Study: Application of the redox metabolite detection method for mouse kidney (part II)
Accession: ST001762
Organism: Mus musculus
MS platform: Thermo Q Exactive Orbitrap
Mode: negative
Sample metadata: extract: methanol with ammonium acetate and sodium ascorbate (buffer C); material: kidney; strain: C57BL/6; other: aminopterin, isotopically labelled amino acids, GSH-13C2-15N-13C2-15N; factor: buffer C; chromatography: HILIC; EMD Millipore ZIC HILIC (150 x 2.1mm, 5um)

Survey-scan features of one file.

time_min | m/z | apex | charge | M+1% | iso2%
10.16 | 164.057 | 1.8e6 | 1 | 6 | -
10.16 | 203.068 | 1.4e6 | 1 | 9 | -
10.16 | 428.027 | 1.0e6 | 1 | 13 | -
10.20 | 87.009 | 6.1e6 | 1 | 3 | -
10.20 | 101.024 | 1.8e6 | 1 | 6 | -
10.20 | 85.030 | 1.4e6 | - | - | -
10.20 | 361.018 | 1.2e6 | 1 | 11 | 3
10.27 | 317.111 | 1.0e6 | - | - | -
10.31 | 163.025 | 4.2e6 | 1 | 5 | -
10.31 | 75.009 | 2.3e6 | - | - | -
10.31 | 253.050 | 1.7e6 | - | - | -
10.31 | 105.019 | 1.4e6 | - | - | -
10.42 | 347.040 | 2.7e7 | 1 | 11 | 2
10.42 | 239.017 | 6.4e6 | 1 | 6 | 8
10.42 | 175.025 | 2.4e6 | - | - | -
10.42 | 173.016 | 2.3e6 | 2 | 11 | -
10.49 | 96.970 | 2.2e7 | - | - | -
10.49 | 78.959 | 3.6e6 | - | - | -
10.49 | 105.019 | 3.4e6 | 1 | 4 | -
10.49 | 445.017 | 2.4e6 | 1 | 10 | 2
10.51 | 288.997 | 1.0e6 | 1 | 8 | -
10.52 | 115.004 | 2.3e6 | 1 | 5 | -
10.52 | 229.012 | 2.3e6 | 1 | 6 | 3
10.52 | 177.004 | 8.7e5 | 1 | 8 | -
10.54 | 281.031 | 1.0e6 | - | - | -
10.56 | 140.012 | 3.2e7 | 1 | 2 | 1
10.56 | 237.989 | 7.9e6 | 1 | 3 | 2
10.56 | 326.989 | 1.1e6 | 1 | 6 | -
10.56 | 193.035 | 9.8e5 | - | - | -
10.58 | 260.125 | 2.8e6 | 1 | 11 | -
10.60 | 96.970 | 5.2e7 | 1 | 0 | 1
10.60 | 194.947 | 2.4e7 | - | - | -
10.60 | 176.936 | 1.2e7 | - | - | -
10.60 | 78.959 | 7.6e6 | - | - | -
10.60 | 292.924 | 4.3e6 | - | - | -
10.60 | 216.929 | 8.9e5 | - | - | -
10.60 | 322.045 | 7.8e5 | 1 | 9 | -
10.63 | 133.014 | 2.8e7 | 1 | 5 | 1
10.63 | 115.004 | 2.5e6 | - | - | -
10.63 | 129.019 | 2.1e6 | - | - | -
